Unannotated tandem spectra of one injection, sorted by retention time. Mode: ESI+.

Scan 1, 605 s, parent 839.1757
Peak | peak_mz | relative abundance
:-: | :-: | :-:
1 | 134.9958 | 7
2 | 158.9204 | 4
3 | 158.9630 | 15
4 | 184.0640 | 4
5 | 216.9236 | 10
6 | 218.9160 | 5
7 | 223.0709 | 5
8 | 226.9508 | 100
9 | 244.9817 | 4
10 | 270.9379 | 4
11 | 270.9760 | 6
12 | 294.9343 | 7
13 | 298.0293 | 4
14 | 333.1920 | 4
15 | 356.0392 | 4
16 | 357.0621 | 4
17 | 362.9209 | 19
18 | 372.0751 | 5
19 | 429.0867 | 4
20 | 430.9104 | 6
21 | 498.8940 | 4
22 | 839.1764 | 94

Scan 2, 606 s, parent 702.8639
Peak | peak_mz | relative abundance
:-: | :-: | :-:
1 | 134.9925 | 4
2 | 158.9639 | 34
3 | 176.0409 | 4
4 | 184.0698 | 8
5 | 200.9514 | 4
6 | 216.8979 | 3
7 | 216.9196 | 3
8 | 226.8992 | 9
9 | 226.9513 | 100
10 | 228.9596 | 2
11 | 244.9745 | 4
12 | 287.9490 | 3
13 | 294.9055 | 3
14 | 294.9379 | 10
15 | 295.9348 | 3
16 | 296.9056 | 3
17 | 352.8903 | 3
18 | 362.9089 | 7
19 | 396.8773 | 2

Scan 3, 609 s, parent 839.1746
Peak | peak_mz | relative abundance
:-: | :-: | :-:
1 | 158.9662 | 16
2 | 177.0174 | 3
3 | 200.9529 | 5
4 | 216.9167 | 6
5 | 218.9224 | 8
6 | 226.8831 | 5
7 | 226.9516 | 90
8 | 228.9461 | 3
9 | 270.9830 | 5
10 | 294.9140 | 5
11 | 294.9413 | 11
12 | 299.0682 | 4
13 | 336.9266 | 3
14 | 355.0512 | 4
15 | 356.0561 | 6
16 | 357.0773 | 4
17 | 362.9288 | 28
18 | 430.9146 | 14
19 | 431.9160 | 5
20 | 438.9344 | 3
21 | 836.6107 | 5
22 | 839.1777 | 100

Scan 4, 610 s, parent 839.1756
Peak | peak_mz | relative abundance
:-: | :-: | :-:
1 | 134.9809 | 4
2 | 158.9623 | 15
3 | 216.9172 | 7
4 | 225.0441 | 5
5 | 226.9506 | 91
6 | 228.9491 | 5
7 | 243.9455 | 4
8 | 270.9839 | 4
9 | 294.9124 | 4
10 | 294.9380 | 7
11 | 312.0328 | 3
12 | 355.0266 | 4
13 | 358.9622 | 5
14 | 362.9220 | 26
15 | 365.1062 | 4
16 | 430.8233 | 3
17 | 430.8661 | 3
18 | 430.9099 | 13
19 | 498.9034 | 4
20 | 566.8988 | 4
21 | 701.0049 | 4
22 | 839.1800 | 100

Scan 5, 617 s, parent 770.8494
Peak | peak_mz | relative abundance
:-: | :-: | :-:
1 | 135.0020 | 4
2 | 158.9332 | 3
3 | 158.9632 | 13
4 | 159.9702 | 2
5 | 184.0785 | 4
6 | 200.9522 | 3
7 | 216.9243 | 9
8 | 226.9517 | 100
9 | 227.9556 | 4
10 | 244.9867 | 3
11 | 264.2758 | 3
12 | 294.9412 | 8
13 | 319.2044 | 3
14 | 352.9047 | 3
15 | 362.9241 | 15
16 | 430.9151 | 3
17 | 443.9283 | 2
18 | 486.5040 | 2
19 | 553.4712 | 2
20 | 570.8752 | 3
21 | 768.5798 | 3

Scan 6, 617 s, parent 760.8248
Peak | peak_mz | relative abundance
:-: | :-: | :-:
1 | 134.9814 | 5
2 | 134.9996 | 23
3 | 158.9654 | 40
4 | 162.0512 | 6
5 | 184.0360 | 9
6 | 184.0745 | 56
7 | 200.9498 | 8
8 | 216.9242 | 75
9 | 218.9207 | 22
10 | 226.9458 | 100
11 | 227.9431 | 9
12 | 228.9491 | 7
13 | 270.9506 | 7
14 | 284.8842 | 5
15 | 294.9411 | 8
16 | 352.8896 | 21
17 | 354.8858 | 7
18 | 362.9223 | 11
19 | 420.8771 | 9
20 | 422.8693 | 7
21 | 430.9205 | 9
22 | 757.5736 | 6

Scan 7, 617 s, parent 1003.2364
Peak | peak_mz | relative abundance
:-: | :-: | :-:
1 | 158.9614 | 3
2 | 200.9563 | 3
3 | 216.8918 | 2
4 | 216.9233 | 4
5 | 226.9466 | 13
6 | 270.9779 | 8
7 | 285.0106 | 3
8 | 299.0647 | 5
9 | 352.9088 | 2
10 | 355.0577 | 4
11 | 356.0714 | 4
12 | 357.0708 | 5
13 | 359.0330 | 3
14 | 362.9130 | 4
15 | 371.1079 | 4
16 | 372.1053 | 3
17 | 373.0816 | 4
18 | 392.8781 | 4
19 | 429.0763 | 2
20 | 430.9164 | 3
21 | 804.4891 | 2
22 | 1003.2494 | 100

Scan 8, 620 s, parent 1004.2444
Peak | peak_mz | relative abundance
:-: | :-: | :-:
1 | 135.0026 | 11
2 | 158.9538 | 4
3 | 200.9535 | 10
4 | 216.9203 | 12
5 | 223.0645 | 4
6 | 226.9521 | 33
7 | 243.9391 | 4
8 | 270.9281 | 6
9 | 270.9775 | 10
10 | 294.9429 | 5
11 | 326.8845 | 4
12 | 336.9164 | 4
13 | 355.0671 | 5
14 | 356.0686 | 6
15 | 357.0723 | 4
16 | 362.9313 | 4
17 | 371.1007 | 4
18 | 394.8873 | 4
19 | 460.8732 | 6
20 | 464.9153 | 5
21 | 1000.8605 | 4
22 | 1004.2371 | 100

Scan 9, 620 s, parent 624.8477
Peak | peak_mz | relative abundance
:-: | :-: | :-:
1 | 135.0050 | 7
2 | 158.9594 | 51
3 | 176.0594 | 7
4 | 200.9241 | 8
5 | 216.9271 | 65
6 | 218.9100 | 14
7 | 218.9234 | 15
8 | 226.9514 | 55
9 | 393.9741 | 13
10 | 413.9932 | 7
11 | 415.9674 | 7
12 | 475.9969 | 6
13 | 477.9869 | 16
14 | 478.9672 | 8
15 | 540.0082 | 26
16 | 558.0137 | 6
17 | 621.4016 | 6
18 | 621.8737 | 7
19 | 621.9412 | 12
20 | 622.0236 | 100
21 | 622.9725 | 7
22 | 623.0242 | 33

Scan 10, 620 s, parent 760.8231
Peak | peak_mz | relative abundance
:-: | :-: | :-:
1 | 158.9609 | 22
2 | 176.0657 | 6
3 | 184.0719 | 22
4 | 206.8888 | 5
5 | 216.9201 | 34
6 | 218.9178 | 12
7 | 226.9501 | 100
8 | 227.9456 | 6
9 | 244.9836 | 5
10 | 270.9619 | 5
11 | 270.9849 | 6
12 | 284.9030 | 5
13 | 289.9056 | 5
14 | 294.9396 | 5
15 | 352.8991 | 18
16 | 354.8847 | 5
17 | 420.8590 | 6
18 | 420.8831 | 12
19 | 430.9064 | 10
20 | 452.8197 | 4
21 | 591.4939 | 5
22 | 673.4748 | 6

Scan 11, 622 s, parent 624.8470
Peak | peak_mz | relative abundance
:-: | :-: | :-:
1 | 134.9956 | 7
2 | 158.9595 | 31
3 | 200.9414 | 8
4 | 216.9215 | 53
5 | 218.9179 | 8
6 | 224.9794 | 5
7 | 226.9484 | 50
8 | 270.9790 | 5
9 | 284.9000 | 7
10 | 286.9758 | 5
11 | 372.9533 | 5
12 | 393.9722 | 13
13 | 413.9739 | 7
14 | 475.9922 | 6
15 | 477.9967 | 6
16 | 539.9568 | 6
17 | 540.0011 | 13
18 | 540.9586 | 6
19 | 558.0026 | 5
20 | 621.8857 | 6
21 | 622.0322 | 100
22 | 623.0280 | 29

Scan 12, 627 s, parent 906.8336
Peak | peak_mz | relative abundance
:-: | :-: | :-:
1 | 134.9990 | 7
2 | 158.9651 | 23
3 | 176.0561 | 5
4 | 216.9222 | 42
5 | 218.9183 | 7
6 | 226.9133 | 16
7 | 226.9523 | 100
8 | 228.9518 | 6
9 | 294.9368 | 14
10 | 301.2030 | 8
11 | 348.9735 | 5
12 | 362.9275 | 37
13 | 430.8598 | 5
14 | 430.9082 | 28
15 | 431.9140 | 7
16 | 498.8326 | 6
17 | 498.9185 | 7
18 | 503.9809 | 5
19 | 702.8972 | 6
20 | 771.6340 | 9
21 | 836.6571 | 21
22 | 837.6792 | 10

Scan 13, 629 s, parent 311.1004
Peak | peak_mz | relative abundance
:-: | :-: | :-:
1 | 132.9786 | 3
2 | 176.0662 | 3
3 | 210.0638 | 4
4 | 259.0713 | 7
5 | 264.0160 | 4
6 | 264.0505 | 9
7 | 279.0726 | 100
8 | 280.0773 | 17
9 | 281.0754 | 3
10 | 291.0887 | 3
11 | 309.1933 | 5
12 | 311.0976 | 25

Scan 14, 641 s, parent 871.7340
Peak | peak_mz | relative abundance
:-: | :-: | :-:
1 | 162.0556 | 6
2 | 200.9456 | 6
3 | 216.9196 | 7
4 | 226.9451 | 26
5 | 252.9675 | 6
6 | 270.9764 | 25
7 | 321.2343 | 14
8 | 362.9252 | 11
9 | 396.9190 | 6
10 | 430.8571 | 7
11 | 463.1910 | 7
12 | 464.8780 | 9
13 | 551.4987 | 10
14 | 575.4907 | 11
15 | 583.8615 | 6
16 | 613.4511 | 6
17 | 615.4728 | 14
18 | 616.5057 | 9
19 | 617.5085 | 7
20 | 869.6552 | 12
21 | 869.7313 | 21
22 | 871.7392 | 100

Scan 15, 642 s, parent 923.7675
Peak | peak_mz | relative abundance
:-: | :-: | :-:
1 | 158.9664 | 8
2 | 200.9500 | 10
3 | 226.9477 | 23
4 | 243.9298 | 7
5 | 270.9759 | 9
6 | 317.1664 | 6
7 | 319.2161 | 10
8 | 321.2299 | 14
9 | 322.2488 | 7
10 | 352.8926 | 7
11 | 362.9126 | 7
12 | 448.9489 | 6
13 | 514.9044 | 6
14 | 625.5311 | 8
15 | 639.5158 | 6
16 | 640.4807 | 8
17 | 641.4648 | 6
18 | 641.5135 | 9
19 | 642.4863 | 15
20 | 855.7699 | 8
21 | 921.7601 | 16
22 | 923.7725 | 100

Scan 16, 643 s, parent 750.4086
Peak | peak_mz | relative abundance
:-: | :-: | :-:
1 | 135.0042 | 9
2 | 158.9530 | 3
3 | 184.0655 | 4
4 | 200.9510 | 4
5 | 216.9148 | 4
6 | 226.9431 | 16
7 | 270.9786 | 20
8 | 343.9009 | 3
9 | 362.3248 | 3
10 | 616.5391 | 4
11 | 655.2971 | 3
12 | 693.3055 | 4
13 | 693.3578 | 4
14 | 695.3393 | 5
15 | 709.1976 | 4
16 | 709.2768 | 13
17 | 709.3741 | 100
18 | 710.3811 | 60
19 | 711.1360 | 3
20 | 711.3763 | 60
21 | 712.3835 | 21
22 | 713.3865 | 6

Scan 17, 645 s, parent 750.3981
Peak | peak_mz | relative abundance
:-: | :-: | :-:
1 | 135.0019 | 23
2 | 204.0521 | 6
3 | 226.9461 | 18
4 | 227.9696 | 5
5 | 270.9707 | 18
6 | 271.9843 | 7
7 | 340.9794 | 6
8 | 357.1866 | 5
9 | 362.9255 | 6
10 | 693.3235 | 5
11 | 709.2260 | 8
12 | 709.2811 | 22
13 | 709.3796 | 100
14 | 710.3627 | 39
15 | 711.3727 | 67
16 | 712.3912 | 18
17 | 750.3903 | 6

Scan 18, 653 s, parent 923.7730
Peak | peak_mz | relative abundance
:-: | :-: | :-:
1 | 99.0732 | 4
2 | 120.9849 | 3
3 | 134.9997 | 4
4 | 158.9591 | 10
5 | 226.9384 | 8
6 | 226.9597 | 7
7 | 270.9833 | 4
8 | 294.9322 | 5
9 | 311.0054 | 4
10 | 312.9702 | 4
11 | 319.2297 | 4
12 | 321.2388 | 17
13 | 322.2097 | 3
14 | 376.9870 | 4
15 | 625.5145 | 4
16 | 641.4608 | 12
17 | 641.5072 | 16
18 | 642.5330 | 9
19 | 851.7148 | 4
20 | 921.6878 | 3
21 | 921.7535 | 11
22 | 923.7720 | 100

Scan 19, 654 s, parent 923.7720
Peak | peak_mz | relative abundance
:-: | :-: | :-:
1 | 176.0687 | 4
2 | 226.9446 | 13
3 | 227.9482 | 3
4 | 303.2229 | 3
5 | 312.0161 | 3
6 | 312.0451 | 3
7 | 319.2307 | 4
8 | 321.1859 | 4
9 | 321.2418 | 20
10 | 362.9215 | 4
11 | 448.9383 | 3
12 | 601.5106 | 3
13 | 603.5525 | 5
14 | 625.5156 | 5
15 | 639.5161 | 3
16 | 641.5190 | 18
17 | 642.4382 | 3
18 | 642.5263 | 10
19 | 855.7642 | 3
20 | 921.6802 | 4
21 | 921.7711 | 10
22 | 923.7692 | 100

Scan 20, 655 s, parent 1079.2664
Peak | peak_mz | relative abundance
:-: | :-: | :-:
1 | 132.0613 | 3
2 | 158.9604 | 6
3 | 226.9558 | 16
4 | 270.9760 | 7
5 | 287.0027 | 4
6 | 294.9444 | 5
7 | 355.0769 | 5
8 | 356.0765 | 6
9 | 357.0629 | 4
10 | 358.0631 | 4
11 | 360.0287 | 7
12 | 371.0732 | 3
13 | 372.1126 | 6
14 | 375.0986 | 4
15 | 430.9177 | 6
16 | 472.9046 | 3
17 | 498.9121 | 4
18 | 876.6737 | 3
19 | 922.1184 | 3
20 | 1077.0422 | 7
21 | 1077.2617 | 97
22 | 1079.2745 | 100

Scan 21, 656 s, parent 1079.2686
Peak | peak_mz | relative abundance
:-: | :-: | :-:
1 | 158.9586 | 4
2 | 216.9115 | 2
3 | 226.9521 | 10
4 | 270.9745 | 3
5 | 299.0661 | 4
6 | 299.9991 | 3
7 | 355.0785 | 7
8 | 357.0648 | 5
9 | 358.0642 | 3
10 | 372.1040 | 5
11 | 373.0656 | 3
12 | 373.1073 | 4
13 | 431.0677 | 2
14 | 508.0200 | 2
15 | 871.7242 | 2
16 | 873.7399 | 2
17 | 923.7976 | 3
18 | 943.2182 | 2
19 | 1077.0847 | 8
20 | 1077.1530 | 15
21 | 1077.2670 | 89
22 | 1079.2592 | 100

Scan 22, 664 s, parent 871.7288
Peak | peak_mz | relative abundance
:-: | :-: | :-:
1 | 109.1010 | 16
2 | 134.9947 | 14
3 | 158.9687 | 6
4 | 174.9512 | 6
5 | 226.9486 | 37
6 | 270.9780 | 11
7 | 283.1245 | 6
8 | 313.0269 | 6
9 | 319.2201 | 15
10 | 321.2362 | 32
11 | 337.2692 | 10
12 | 362.9198 | 6
13 | 549.4883 | 6
14 | 551.4933 | 8
15 | 577.5052 | 6
16 | 613.4333 | 5
17 | 613.4890 | 14
18 | 614.4454 | 5
19 | 615.4738 | 14
20 | 615.5053 | 12
21 | 869.7173 | 50
22 | 871.7328 | 100

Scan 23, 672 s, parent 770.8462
Peak | peak_mz | relative abundance
:-: | :-: | :-:
1 | 158.9642 | 24
2 | 162.0492 | 5
3 | 226.8974 | 7
4 | 226.9494 | 100
5 | 227.9591 | 4
6 | 294.9042 | 4
7 | 294.9360 | 10
8 | 296.9818 | 3
9 | 362.9271 | 15
10 | 430.9097 | 13
11 | 463.1754 | 3

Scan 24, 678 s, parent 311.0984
Peak | peak_mz | relative abundance
:-: | :-: | :-:
1 | 98.9871 | 5
2 | 107.9653 | 10
3 | 175.9088 | 4
4 | 176.0389 | 6
5 | 176.0649 | 18
6 | 184.9799 | 4
7 | 209.0824 | 5
8 | 214.0801 | 5
9 | 241.0680 | 5
10 | 259.0725 | 6
11 | 264.0449 | 10
12 | 265.0522 | 4
13 | 279.0141 | 5
14 | 279.0723 | 100
15 | 280.0802 | 13
16 | 309.1331 | 5
17 | 309.1625 | 6
18 | 309.2019 | 11
19 | 309.2350 | 5
20 | 311.0967 | 65

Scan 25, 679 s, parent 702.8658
Peak | peak_mz | relative abundance
:-: | :-: | :-:
1 | 158.9615 | 28
2 | 162.0492 | 10
3 | 200.9536 | 3
4 | 226.9492 | 100
5 | 227.9537 | 8
6 | 228.9563 | 3
7 | 294.9355 | 8
8 | 362.9274 | 11
9 | 364.2023 | 2
10 | 505.3415 | 2

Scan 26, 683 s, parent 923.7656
Peak | peak_mz | relative abundance
:-: | :-: | :-:
1 | 226.9492 | 18
2 | 270.9625 | 4
3 | 294.9389 | 3
4 | 312.0494 | 3
5 | 314.9970 | 4
6 | 319.2075 | 10
7 | 320.2315 | 5
8 | 321.2386 | 17
9 | 322.2445 | 6
10 | 380.9480 | 3
11 | 603.5327 | 4
12 | 625.5161 | 5
13 | 639.4235 | 3
14 | 639.4825 | 11
15 | 640.4886 | 9
16 | 641.4264 | 4
17 | 641.5123 | 16
18 | 642.5142 | 8
19 | 643.5225 | 4
20 | 921.6298 | 6
21 | 921.7488 | 46
22 | 923.7648 | 100

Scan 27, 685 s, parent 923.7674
Peak | peak_mz | relative abundance
:-: | :-: | :-:
1 | 226.9465 | 16
2 | 312.0431 | 5
3 | 319.2266 | 12
4 | 320.2204 | 4
5 | 321.2372 | 12
6 | 322.2378 | 5
7 | 355.0711 | 6
8 | 356.0478 | 3
9 | 359.0275 | 4
10 | 601.5225 | 5
11 | 603.5273 | 4
12 | 625.5035 | 4
13 | 626.5211 | 3
14 | 639.4927 | 12
15 | 640.4773 | 4
16 | 640.5068 | 6
17 | 641.5070 | 14
18 | 642.5247 | 6
19 | 643.5302 | 5
20 | 921.5673 | 3
21 | 921.7495 | 55
22 | 923.7654 | 100

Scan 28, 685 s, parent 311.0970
Peak | peak_mz | relative abundance
:-: | :-: | :-:
1 | 110.0505 | 4
2 | 170.0887 | 4
3 | 176.0598 | 15
4 | 257.0712 | 5
5 | 259.0663 | 4
6 | 260.0702 | 7
7 | 264.0536 | 10
8 | 265.0454 | 4
9 | 279.0720 | 100
10 | 280.0738 | 26
11 | 311.1006 | 22

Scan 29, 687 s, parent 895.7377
Peak | peak_mz | relative abundance
:-: | :-: | :-:
1 | 158.9592 | 4
2 | 226.9513 | 24
3 | 270.9817 | 6
4 | 284.9844 | 4
5 | 293.2093 | 5
6 | 312.0325 | 5
7 | 319.2168 | 25
8 | 320.2252 | 9
9 | 321.2424 | 18
10 | 577.5087 | 4
11 | 601.5204 | 6
12 | 613.4808 | 18
13 | 614.4775 | 6
14 | 615.4866 | 11
15 | 637.4508 | 5
16 | 639.4811 | 11
17 | 640.4915 | 5
18 | 641.5002 | 17
19 | 642.5289 | 6
20 | 825.6512 | 5
21 | 826.6937 | 4
22 | 895.7330 | 100

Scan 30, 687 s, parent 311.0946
Peak | peak_mz | relative abundance
:-: | :-: | :-:
1 | 95.0844 | 4
2 | 107.9553 | 4
3 | 125.0937 | 4
4 | 176.0647 | 15
5 | 181.0437 | 4
6 | 183.0764 | 3
7 | 210.0733 | 4
8 | 239.0637 | 5
9 | 259.0596 | 8
10 | 264.0514 | 15
11 | 278.9930 | 5
12 | 279.0735 | 100
13 | 280.0749 | 25
14 | 311.0991 | 15

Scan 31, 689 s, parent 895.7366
Peak | peak_mz | relative abundance
:-: | :-: | :-:
1 | 158.9652 | 3
2 | 216.9222 | 4
3 | 226.9466 | 15
4 | 286.9897 | 3
5 | 294.9382 | 4
6 | 319.2227 | 26
7 | 320.2290 | 5
8 | 321.2376 | 12
9 | 577.5259 | 6
10 | 599.5169 | 4
11 | 613.4877 | 6
12 | 614.4924 | 3
13 | 615.4526 | 4
14 | 615.4937 | 9
15 | 616.4756 | 4
16 | 639.4958 | 11
17 | 640.5111 | 7
18 | 641.5169 | 11
19 | 642.4285 | 3
20 | 642.5174 | 5
21 | 825.7068 | 3
22 | 895.7384 | 100

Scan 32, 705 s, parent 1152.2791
Peak | peak_mz | relative abundance
:-: | :-: | :-:
1 | 158.9602 | 13
2 | 200.9559 | 7
3 | 223.0760 | 6
4 | 226.9533 | 59
5 | 270.9149 | 7
6 | 270.9616 | 6
7 | 270.9886 | 7
8 | 294.9439 | 10
9 | 298.0276 | 6
10 | 299.0705 | 8
11 | 314.9525 | 6
12 | 356.0782 | 12
13 | 360.0331 | 6
14 | 362.9216 | 7
15 | 372.0424 | 6
16 | 372.0835 | 12
17 | 404.9120 | 7
18 | 429.0857 | 6
19 | 431.0786 | 11
20 | 474.9216 | 15
21 | 877.7408 | 6
22 | 1152.2820 | 100

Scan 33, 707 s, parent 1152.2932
Peak | peak_mz | relative abundance
:-: | :-: | :-:
1 | 226.9496 | 32
2 | 227.9546 | 7
3 | 270.9782 | 17
4 | 281.1624 | 6
5 | 294.9290 | 13
6 | 301.0667 | 11
7 | 355.0633 | 18
8 | 356.0415 | 11
9 | 356.0723 | 13
10 | 357.0640 | 10
11 | 359.0167 | 9
12 | 371.1103 | 9
13 | 372.0982 | 8
14 | 404.8580 | 6
15 | 429.1001 | 14
16 | 430.8957 | 11
17 | 472.8991 | 7
18 | 474.9059 | 8
19 | 474.9465 | 15
20 | 540.8894 | 7
21 | 608.8805 | 7
22 | 1152.2896 | 100

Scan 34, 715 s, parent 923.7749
Peak | peak_mz | relative abundance
:-: | :-: | :-:
1 | 97.1000 | 6
2 | 135.0036 | 7
3 | 158.9292 | 5
4 | 226.9530 | 20
5 | 270.9770 | 25
6 | 294.9430 | 5
7 | 314.9811 | 5
8 | 319.2097 | 17
9 | 320.1760 | 5
10 | 320.2361 | 9
11 | 321.2401 | 6
12 | 362.9350 | 9
13 | 379.9179 | 7
14 | 606.5587 | 5
15 | 639.5023 | 17
16 | 640.5059 | 9
17 | 641.5004 | 12
18 | 642.5096 | 11
19 | 667.5345 | 5
20 | 921.6451 | 5
21 | 921.7553 | 51
22 | 923.7624 | 100

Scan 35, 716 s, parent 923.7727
Peak | peak_mz | relative abundance
:-: | :-: | :-:
1 | 134.0146 | 7
2 | 158.9649 | 10
3 | 200.9534 | 5
4 | 226.9460 | 28
5 | 243.9380 | 5
6 | 270.0026 | 5
7 | 270.9725 | 9
8 | 294.9416 | 9
9 | 312.0356 | 10
10 | 319.2247 | 25
11 | 320.2349 | 8
12 | 362.9186 | 6
13 | 448.0254 | 7
14 | 639.4609 | 9
15 | 639.5015 | 18
16 | 640.5180 | 8
17 | 641.5138 | 25
18 | 642.5037 | 14
19 | 921.6490 | 7
20 | 921.7567 | 40
21 | 921.9622 | 5
22 | 923.7667 | 100

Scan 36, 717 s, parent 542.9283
Peak | peak_mz | relative abundance
:-: | :-: | :-:
1 | 134.0188 | 14
2 | 135.0006 | 100
3 | 136.0033 | 6
4 | 158.9653 | 8
5 | 176.0713 | 5
6 | 200.9532 | 15
7 | 202.9930 | 11
8 | 204.0547 | 5
9 | 204.9882 | 6
10 | 205.0506 | 9
11 | 226.9432 | 5
12 | 268.9886 | 5
13 | 270.9821 | 16
14 | 271.9828 | 6
15 | 327.1947 | 5
16 | 336.9846 | 7
17 | 540.4803 | 6

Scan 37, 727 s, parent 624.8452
Peak | peak_mz | relative abundance
:-: | :-: | :-:
1 | 125.9958 | 7
2 | 134.9981 | 9
3 | 158.9635 | 37
4 | 200.9546 | 10
5 | 216.9224 | 36
6 | 217.9368 | 4
7 | 218.9185 | 7
8 | 226.9507 | 49
9 | 227.9605 | 5
10 | 244.9252 | 5
11 | 256.9040 | 4
12 | 352.9016 | 5
13 | 354.9549 | 4
14 | 393.9696 | 5
15 | 413.9733 | 4
16 | 415.9910 | 4
17 | 476.0045 | 5
18 | 540.0106 | 18
19 | 540.9886 | 4
20 | 558.0034 | 5
21 | 622.0328 | 100
22 | 623.0285 | 21

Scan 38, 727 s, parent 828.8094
Peak | peak_mz | relative abundance
:-: | :-: | :-:
1 | 134.9961 | 8
2 | 156.9849 | 6
3 | 158.9621 | 15
4 | 200.9362 | 13
5 | 200.9506 | 14
6 | 216.9207 | 55
7 | 218.9200 | 14
8 | 226.9507 | 100
9 | 227.9536 | 8
10 | 270.9786 | 9
11 | 294.9384 | 16
12 | 352.9005 | 36
13 | 362.9303 | 22
14 | 420.8754 | 18
15 | 430.9225 | 11
16 | 447.9062 | 6
17 | 488.8673 | 12
18 | 690.6411 | 6
19 | 824.7659 | 6
20 | 825.5342 | 7
21 | 825.7358 | 8
22 | 826.7709 | 7

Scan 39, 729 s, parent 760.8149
Peak | peak_mz | relative abundance
:-: | :-: | :-:
1 | 120.9628 | 2
2 | 135.0043 | 3
3 | 158.9661 | 7
4 | 164.0043 | 4
5 | 184.0728 | 100
6 | 185.0773 | 8
7 | 200.9541 | 7
8 | 216.9194 | 18
9 | 218.9200 | 6
10 | 226.9075 | 4
11 | 226.9516 | 37
12 | 227.9585 | 2
13 | 294.9470 | 3
14 | 336.9233 | 2
15 | 352.8567 | 2
16 | 352.8856 | 4
17 | 354.8892 | 2
18 | 362.9370 | 3
19 | 420.8852 | 2
20 | 421.8781 | 2
21 | 430.9104 | 2
22 | 621.4883 | 4

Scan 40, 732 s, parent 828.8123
Peak | peak_mz | relative abundance
:-: | :-: | :-:
1 | 146.9727 | 7
2 | 158.9648 | 13
3 | 184.0702 | 29
4 | 200.9490 | 13
5 | 207.9951 | 5
6 | 216.9234 | 28
7 | 218.9242 | 5
8 | 226.9525 | 100
9 | 227.9558 | 5
10 | 294.9328 | 9
11 | 336.9291 | 6
12 | 352.8983 | 8
13 | 357.8955 | 5
14 | 362.9232 | 13
15 | 420.8934 | 9
16 | 422.8497 | 4
17 | 430.9163 | 17
18 | 472.8813 | 7
19 | 488.8680 | 4
20 | 608.8738 | 5
21 | 766.6135 | 4
22 | 825.6958 | 5

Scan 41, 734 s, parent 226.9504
Peak | peak_mz | relative abundance
:-: | :-: | :-:
1 | 162.9922 | 100
2 | 164.0026 | 5
3 | 164.9855 | 29
4 | 171.0928 | 9
5 | 172.9905 | 18
6 | 173.1079 | 6
7 | 188.0137 | 6

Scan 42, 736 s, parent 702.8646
Peak | peak_mz | relative abundance
:-: | :-: | :-:
1 | 158.9630 | 25
2 | 159.9693 | 1
3 | 184.0722 | 11
4 | 226.9505 | 100
5 | 227.9568 | 4
6 | 228.9540 | 3
7 | 294.9388 | 4
8 | 362.9273 | 10
9 | 430.9115 | 6

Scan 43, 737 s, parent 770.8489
Peak | peak_mz | relative abundance
:-: | :-: | :-:
1 | 146.9834 | 2
2 | 158.9630 | 16
3 | 184.0767 | 2
4 | 200.9433 | 2
5 | 226.9510 | 100
6 | 227.9552 | 5
7 | 228.9523 | 1
8 | 242.9331 | 2
9 | 294.9357 | 6
10 | 296.8723 | 1
11 | 336.9282 | 1
12 | 362.9256 | 14
13 | 363.9145 | 2
14 | 364.9428 | 1
15 | 430.9120 | 8
16 | 437.2057 | 1
17 | 498.8959 | 2
18 | 709.4890 | 1

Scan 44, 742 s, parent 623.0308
Peak | peak_mz | relative abundance
:-: | :-: | :-:
1 | 168.0000 | 5
2 | 269.9337 | 7
3 | 274.9281 | 7
4 | 290.9207 | 7
5 | 331.9531 | 15
6 | 351.9557 | 11
7 | 354.9444 | 5
8 | 373.9731 | 6
9 | 393.9735 | 24
10 | 395.9664 | 8
11 | 413.9951 | 9
12 | 415.9746 | 20
13 | 455.9395 | 5
14 | 455.9850 | 14
15 | 457.9821 | 8
16 | 475.9945 | 20
17 | 477.9874 | 32
18 | 478.9814 | 9
19 | 540.0038 | 79
20 | 541.0106 | 12
21 | 558.0215 | 29
22 | 623.0320 | 100

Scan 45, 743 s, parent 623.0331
Peak | peak_mz | relative abundance
:-: | :-: | :-:
1 | 204.9736 | 4
2 | 288.9953 | 5
3 | 289.9384 | 10
4 | 291.9320 | 4
5 | 329.9623 | 7
6 | 331.9581 | 11
7 | 351.9605 | 7
8 | 353.9635 | 6
9 | 373.9668 | 6
10 | 393.9676 | 24
11 | 413.9780 | 15
12 | 415.9740 | 10
13 | 416.9693 | 4
14 | 455.9899 | 16
15 | 457.9819 | 5
16 | 475.9965 | 15
17 | 477.9931 | 35
18 | 540.0078 | 100
19 | 541.0046 | 16
20 | 558.0186 | 29
21 | 559.0155 | 8
22 | 623.0330 | 67

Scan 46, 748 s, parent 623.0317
Peak | peak_mz | relative abundance
:-: | :-: | :-:
1 | 125.9890 | 7
2 | 287.9467 | 8
3 | 289.9460 | 8
4 | 291.9404 | 5
5 | 331.9536 | 18
6 | 333.9510 | 6
7 | 351.9606 | 9
8 | 353.9452 | 7
9 | 373.9692 | 6
10 | 393.9738 | 23
11 | 395.9634 | 5
12 | 413.9765 | 17
13 | 415.9749 | 13
14 | 455.9873 | 21
15 | 457.9862 | 10
16 | 475.9990 | 19
17 | 477.9885 | 41
18 | 478.9820 | 5
19 | 540.0074 | 100
20 | 541.0074 | 11
21 | 558.0117 | 32
22 | 623.0309 | 84

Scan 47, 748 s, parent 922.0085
Peak | peak_mz | relative abundance
:-: | :-: | :-:
1 | 226.9530 | 4
2 | 242.0976 | 4
3 | 268.1826 | 4
4 | 301.0855 | 5
5 | 301.1275 | 12
6 | 922.0119 | 100

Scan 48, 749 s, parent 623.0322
Peak | peak_mz | relative abundance
:-: | :-: | :-:
1 | 267.9431 | 5
2 | 289.9423 | 8
3 | 290.9185 | 5
4 | 309.9543 | 5
5 | 331.9513 | 12
6 | 333.9517 | 7
7 | 349.9653 | 7
8 | 351.9624 | 7
9 | 353.9556 | 5
10 | 373.9623 | 6
11 | 393.9684 | 22
12 | 395.9655 | 5
13 | 413.9722 | 12
14 | 415.9700 | 13
15 | 455.9879 | 20
16 | 457.9801 | 6
17 | 475.9971 | 18
18 | 477.9899 | 42
19 | 540.0076 | 100
20 | 541.0108 | 10
21 | 558.0185 | 30
22 | 623.0334 | 96

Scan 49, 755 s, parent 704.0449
Peak | peak_mz | relative abundance
:-: | :-: | :-:
1 | 182.9572 | 7
2 | 184.0668 | 24
3 | 206.9259 | 6
4 | 324.8969 | 6
5 | 377.9789 | 6
6 | 405.2182 | 6
7 | 452.7883 | 7
8 | 519.9683 | 8
9 | 606.5687 | 6
10 | 621.9657 | 8
11 | 622.0192 | 13
12 | 643.9262 | 21
13 | 644.0009 | 100
14 | 645.0142 | 19
15 | 646.0373 | 6

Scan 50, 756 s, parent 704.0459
Peak | peak_mz | relative abundance
:-: | :-: | :-:
1 | 184.0762 | 15
2 | 344.3752 | 7
3 | 350.8183 | 5
4 | 463.8210 | 7
5 | 471.1963 | 6
6 | 494.8248 | 7
7 | 532.2257 | 5
8 | 539.9913 | 6
9 | 588.7517 | 6
10 | 622.0244 | 8
11 | 643.8381 | 8
12 | 643.9329 | 16
13 | 644.0175 | 100
14 | 644.9648 | 10
15 | 645.0181 | 17

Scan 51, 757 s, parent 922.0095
Peak | peak_mz | relative abundance
:-: | :-: | :-:
1 | 245.8763 | 2
2 | 250.9095 | 2
3 | 301.1372 | 23
4 | 302.1514 | 3
5 | 304.0911 | 3
6 | 361.9364 | 3
7 | 621.9493 | 2
8 | 622.0136 | 4
9 | 624.7196 | 2
10 | 677.9758 | 2
11 | 684.2730 | 3
12 | 774.9643 | 4
13 | 775.1727 | 2
14 | 789.9757 | 4
15 | 799.7067 | 3
16 | 917.8303 | 3
17 | 922.0201 | 100

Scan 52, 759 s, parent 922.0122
Peak | peak_mz | relative abundance
:-: | :-: | :-:
1 | 153.0208 | 2
2 | 233.1252 | 2
3 | 250.8898 | 2
4 | 301.1042 | 4
5 | 301.1373 | 13
6 | 302.1494 | 2
7 | 323.0968 | 2
8 | 565.9775 | 2
9 | 621.9899 | 4
10 | 622.0298 | 5
11 | 662.9203 | 2
12 | 782.4629 | 2
13 | 790.0005 | 5
14 | 790.9785 | 3
15 | 846.6107 | 2
16 | 865.9500 | 2
17 | 922.0129 | 100

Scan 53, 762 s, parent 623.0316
Peak | peak_mz | relative abundance
:-: | :-: | :-:
1 | 125.9917 | 5
2 | 287.9471 | 6
3 | 289.9435 | 7
4 | 291.9363 | 5
5 | 329.9545 | 5
6 | 331.9508 | 15
7 | 333.9466 | 5
8 | 351.9598 | 9
9 | 353.9552 | 6
10 | 393.9706 | 23
11 | 395.9692 | 5
12 | 413.9759 | 15
13 | 415.9746 | 16
14 | 455.9848 | 23
15 | 457.9842 | 7
16 | 475.9924 | 26
17 | 477.9893 | 39
18 | 478.9864 | 6
19 | 540.0063 | 100
20 | 541.0043 | 12
21 | 558.0192 | 37
22 | 623.0308 | 93

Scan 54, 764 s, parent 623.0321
Peak | peak_mz | relative abundance
:-: | :-: | :-:
1 | 267.9386 | 4
2 | 269.9380 | 5
3 | 287.9480 | 6
4 | 289.9440 | 8
5 | 331.9536 | 13
6 | 351.9583 | 10
7 | 353.9530 | 5
8 | 373.9644 | 5
9 | 393.9692 | 23
10 | 395.9673 | 5
11 | 411.9787 | 4
12 | 413.9792 | 16
13 | 415.9695 | 14
14 | 455.9878 | 20
15 | 457.9786 | 7
16 | 475.9926 | 24
17 | 477.9879 | 43
18 | 478.9911 | 5
19 | 540.0068 | 100
20 | 541.0099 | 12
21 | 558.0167 | 33
22 | 623.0325 | 92

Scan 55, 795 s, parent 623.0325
Peak | peak_mz | relative abundance
:-: | :-: | :-:
1 | 289.9458 | 6
2 | 290.9230 | 4
3 | 291.9362 | 4
4 | 329.9526 | 4
5 | 331.9550 | 13
6 | 333.9493 | 4
7 | 351.9582 | 10
8 | 353.9529 | 4
9 | 373.9634 | 5
10 | 393.9691 | 25
11 | 413.9763 | 15
12 | 415.9715 | 14
13 | 455.9870 | 22
14 | 457.9812 | 8
15 | 475.9936 | 23
16 | 477.9898 | 40
17 | 478.9841 | 7
18 | 540.0050 | 92
19 | 541.0086 | 12
20 | 558.0161 | 36
21 | 559.0156 | 4
22 | 623.0310 | 100

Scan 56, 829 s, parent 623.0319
Peak | peak_mz | relative abundance
:-: | :-: | :-:
1 | 287.9434 | 5
2 | 289.9408 | 8
3 | 290.9290 | 4
4 | 329.9570 | 4
5 | 331.9568 | 12
6 | 333.9477 | 4
7 | 351.9575 | 7
8 | 352.9485 | 4
9 | 373.9637 | 5
10 | 393.9717 | 24
11 | 413.9761 | 13
12 | 415.9743 | 13
13 | 455.9877 | 20
14 | 457.9845 | 7
15 | 475.9937 | 24
16 | 477.9895 | 39
17 | 478.9893 | 5
18 | 540.0055 | 100
19 | 541.0100 | 13
20 | 558.0170 | 33
21 | 559.0167 | 5
22 | 623.0339 | 86

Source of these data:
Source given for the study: animalia
Mass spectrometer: maXis
Preparation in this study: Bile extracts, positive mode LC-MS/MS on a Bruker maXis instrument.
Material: bile
Method: positive mode LC-MS/MS, maXis
Study: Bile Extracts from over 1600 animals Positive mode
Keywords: Bile Acids, Animals, Bile Salts
